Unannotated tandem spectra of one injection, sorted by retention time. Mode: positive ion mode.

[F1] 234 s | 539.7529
188.069 100
345.167 74
70.059 40
110.069 34
235.115 26
136.073 23
86.091 22
159.088 21
205.096 20
363.181 20

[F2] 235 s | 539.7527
188.071 100
345.167 52
136.073 44
86.092 41
235.118 40
70.060 36
84.040 30
226.118 28
146.057 23
159.091 18

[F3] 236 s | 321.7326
86.092 100
143.115 59
147.111 52
199.179 37
130.082 29
246.185 25
185.162 21
227.174 16
129.097 12
84.077 11

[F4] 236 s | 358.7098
173.127 100
86.092 69
254.163 50
237.133 25
185.103 24
70.060 20
263.140 18
116.068 18
259.156 18
195.113 17

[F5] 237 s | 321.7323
86.092 100
143.115 39
147.111 28
130.084 24
199.182 18
72.075 12
129.100 12
185.163 10
246.184 8
227.173 7

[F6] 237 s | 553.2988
201.123 100
297.155 61
229.117 25
120.077 25
325.149 24
306.147 24
129.100 20
166.084 20
86.092 20
116.067 17

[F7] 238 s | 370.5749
86.092 100
355.284 73
242.198 70
284.124 59
70.060 53
155.080 52
157.106 49
270.192 44
129.099 35
225.172 35

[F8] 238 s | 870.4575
398.168 100
628.333 86
497.236 47
287.134 43
629.335 35
270.108 31
213.087 27
399.169 27
739.363 26
469.240 21

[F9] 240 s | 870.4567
398.168 100
628.330 72
497.237 50
629.337 27
287.137 25
213.087 23
498.243 22
399.168 18
640.292 16
370.172 16

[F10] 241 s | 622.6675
540.006 100
393.970 58
558.016 56
116.068 50
86.091 46
173.127 43
70.061 43
259.094 41
328.116 38
477.996 33

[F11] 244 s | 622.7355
540.004 100
558.017 46
86.091 40
477.990 34
476.003 27
541.007 25
413.979 24
393.968 21
415.974 21
331.952 20

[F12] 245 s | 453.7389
451.233 100
120.077 89
417.247 54
86.092 53
184.071 48
230.078 44
202.082 43
269.124 41
304.163 39
271.176 34

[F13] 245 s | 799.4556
300.155 100
399.226 64
187.104 27
272.163 22
86.093 19
288.157 19
400.225 18
401.202 18
187.072 17
301.156 16

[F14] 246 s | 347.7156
251.149 100
110.067 95
223.154 85
86.092 65
344.170 29
178.132 27
302.163 26
84.039 24
132.099 22
233.140 19

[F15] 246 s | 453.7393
120.078 100
451.231 92
86.092 75
230.077 51
271.176 38
304.163 36
202.081 31
417.247 30
185.054 30
249.124 29

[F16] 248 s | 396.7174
201.122 100
120.078 75
156.101 46
86.092 46
249.123 21
271.175 19
175.117 16
141.099 16
202.127 15
102.051 15

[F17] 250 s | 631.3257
272.176 100
159.090 28
255.150 23
187.085 21
273.181 17
315.167 14
200.144 14
86.092 13
300.170 12
170.059 11

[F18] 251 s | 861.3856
861.384 100
159.091 49
120.078 38
136.073 37
86.092 28
70.060 22
130.061 12
112.084 12
141.100 12
132.078 8

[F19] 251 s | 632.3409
272.175 100
159.089 25
273.177 23
255.149 21
200.142 19
187.087 14
227.153 13
315.167 12
283.142 11
130.062 11

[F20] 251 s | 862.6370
861.135 100
860.884 49
159.089 22
136.073 18
86.092 15
120.077 13
862.639 7
70.060 7
112.083 6
130.062 6

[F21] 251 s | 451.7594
173.126 100
254.161 53
86.093 41
237.134 23
401.231 23
185.100 22
302.173 16
384.202 12
373.237 12
174.129 11

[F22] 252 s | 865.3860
861.635 100
861.386 71
861.136 65
861.887 62
862.137 34
159.090 24
136.073 22
862.387 20
120.077 18
86.092 16

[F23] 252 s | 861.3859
861.385 100
159.090 32
136.074 28
86.092 23
120.077 22
70.060 16
130.062 11
112.084 10
141.099 7
854.387 6

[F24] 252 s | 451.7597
173.127 100
254.161 43
86.092 28
237.135 23
185.101 17
401.229 15
70.060 14
302.172 11
373.237 11
195.111 9

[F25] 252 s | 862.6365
861.135 100
860.886 58
159.090 38
136.073 35
86.092 26
120.077 23
130.062 17
70.060 14
112.083 13
141.100 10

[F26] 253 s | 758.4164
187.105 100
288.157 19
86.091 13
70.058 10
188.114 10
201.085 9
159.092 7
136.071 7
527.322 7
289.161 6

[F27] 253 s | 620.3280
540.008 100
229.118 88
201.124 85
477.989 57
120.078 56
558.016 52
342.205 50
86.093 50
413.981 37
136.074 34

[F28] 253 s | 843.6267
843.625 100
120.078 39
159.090 38
136.073 36
86.092 35
70.060 23
130.062 17
112.083 11
832.372 11
141.100 10

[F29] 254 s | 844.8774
843.375 100
843.124 61
159.090 29
120.077 25
136.073 20
86.092 19
130.063 14
70.060 10
112.083 8
839.122 7

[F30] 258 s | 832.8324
229.154 100
230.159 19
455.177 16
70.060 16
86.091 10
340.151 9
442.159 9
245.076 8
409.174 6
699.244 5

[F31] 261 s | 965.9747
341.184 100
226.118 90
355.161 20
342.187 20
227.104 16
115.083 14
198.125 14
244.130 13
136.071 12
446.205 12

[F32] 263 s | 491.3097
86.092 100
468.368 80
225.172 55
70.059 41
253.166 38
383.277 33
155.080 33
355.284 32
284.125 30
366.252 29

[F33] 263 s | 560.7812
223.107 100
380.147 45
251.103 37
287.136 29
398.167 27
136.073 25
224.110 18
213.086 16
86.092 15
132.099 15

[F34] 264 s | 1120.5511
628.331 100
380.147 37
629.332 30
497.235 27
398.169 26
1120.548 19
741.415 17
989.454 15
890.390 15
493.230 12

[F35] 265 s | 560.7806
223.107 100
251.103 35
380.144 23
287.133 21
270.112 18
86.093 17
398.170 16
84.040 15
224.110 13
159.087 12

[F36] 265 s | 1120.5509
628.330 100
380.148 38
398.167 33
497.237 28
629.334 26
741.414 16
1120.552 15
251.102 13
989.457 12
890.387 11

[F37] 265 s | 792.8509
229.154 100
86.092 21
245.080 17
699.243 16
360.106 15
455.183 15
559.238 12
312.156 11
70.060 11
340.150 11

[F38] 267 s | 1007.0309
1007.031 100
585.305 41
323.172 32
263.137 19
665.361 12
586.304 12
533.305 10
664.860 10
70.059 9
434.276 9

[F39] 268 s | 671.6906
263.139 100
573.794 42
70.060 35
665.366 25
664.869 24
574.296 20
120.077 18
622.327 16
323.171 15
434.234 15

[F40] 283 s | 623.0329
623.028 100
540.001 89
558.019 59
477.994 53
393.970 53
475.993 41
413.982 36
86.093 33
455.986 31
129.100 27

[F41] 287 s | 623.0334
623.030 100
540.003 68
477.990 41
558.020 40
475.995 26
455.987 23
393.972 15
331.956 14
391.975 10
110.069 10

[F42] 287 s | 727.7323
187.143 100
120.077 33
86.092 29
136.074 22
230.077 22
377.148 16
188.147 16
349.151 13
215.138 13
389.218 10

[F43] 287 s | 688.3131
159.090 100
301.156 42
240.100 35
104.048 30
160.089 17
132.077 16
529.225 15
212.103 13
318.133 11
318.187 11

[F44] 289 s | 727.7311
187.143 100
86.092 38
120.078 38
136.073 22
215.139 16
230.079 15
349.152 15
389.223 14
101.068 12
229.156 11

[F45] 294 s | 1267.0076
729.396 100
535.289 58
438.236 49
730.396 37
632.339 28
614.329 24
536.290 16
458.245 11
877.474 11
439.232 10

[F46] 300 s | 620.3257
540.008 100
477.993 58
558.016 40
393.973 28
455.996 27
413.981 26
475.992 23
541.001 16
323.149 13
86.093 13

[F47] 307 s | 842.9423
276.135 100
120.078 71
165.101 30
389.220 25
86.092 19
259.112 13
277.137 12
613.297 10
248.140 8
129.098 8

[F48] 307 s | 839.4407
276.134 100
120.077 79
165.100 48
389.222 36
259.107 19
277.138 15
635.380 14
86.091 12
166.103 11
372.191 10

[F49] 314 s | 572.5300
201.123 100
229.154 61
129.099 52
86.092 36
229.117 31
242.153 27
214.155 12
230.117 12
440.327 11
470.262 11

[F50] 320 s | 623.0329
540.006 100
623.030 59
558.015 31
455.990 31
415.978 27
475.997 21
477.987 19
393.968 16
209.078 13
541.010 11

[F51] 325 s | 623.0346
540.008 100
623.033 88
477.991 46
475.995 41
558.019 38
455.988 25
331.948 21
393.974 20
415.963 16
395.972 13

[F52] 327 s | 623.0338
540.008 100
623.033 100
475.992 36
477.987 35
558.014 33
541.016 31
455.983 15
393.971 12
415.968 12
310.001 11

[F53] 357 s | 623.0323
623.033 100
540.008 91
477.987 59
558.016 53
413.980 37
415.976 36
475.997 28
455.992 25
331.959 22
393.979 19

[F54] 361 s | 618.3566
540.005 100
86.092 48
393.972 40
477.993 32
558.015 31
455.989 30
120.077 28
413.976 26
234.122 26
262.119 26

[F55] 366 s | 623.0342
540.006 100
623.032 84
477.989 43
558.019 37
475.993 36
455.996 20
393.978 18
123.034 18
413.978 16
269.938 16

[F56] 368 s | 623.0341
540.005 100
623.031 82
558.017 49
477.990 34
455.988 28
351.960 26
393.975 24
373.960 12
475.992 12
99.079 11

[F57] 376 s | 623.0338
540.004 100
623.035 52
558.021 33
413.972 24
455.988 23
477.987 21
415.971 18
393.967 18
475.992 16
331.958 10

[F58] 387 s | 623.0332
623.032 100
540.005 82
477.989 58
558.015 38
393.978 18
541.006 18
475.990 18
455.985 17
413.978 17
123.034 16

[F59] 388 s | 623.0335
623.034 100
540.009 90
558.014 48
477.987 39
541.006 32
393.971 25
351.962 20
455.984 19
99.039 16
479.004 16

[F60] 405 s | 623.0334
623.031 100
540.005 91
558.018 43
476.000 25
477.995 22
457.983 20
541.009 20
455.988 14
415.972 14
267.122 13

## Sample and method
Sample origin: Homo sapiens
Instrument: maXis
Method: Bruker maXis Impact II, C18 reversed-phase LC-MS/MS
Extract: ethyl acetate and methanol
Clinical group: cystic fibrosis
Material: sputum
Study: Longitudinal CF Sputum Samples
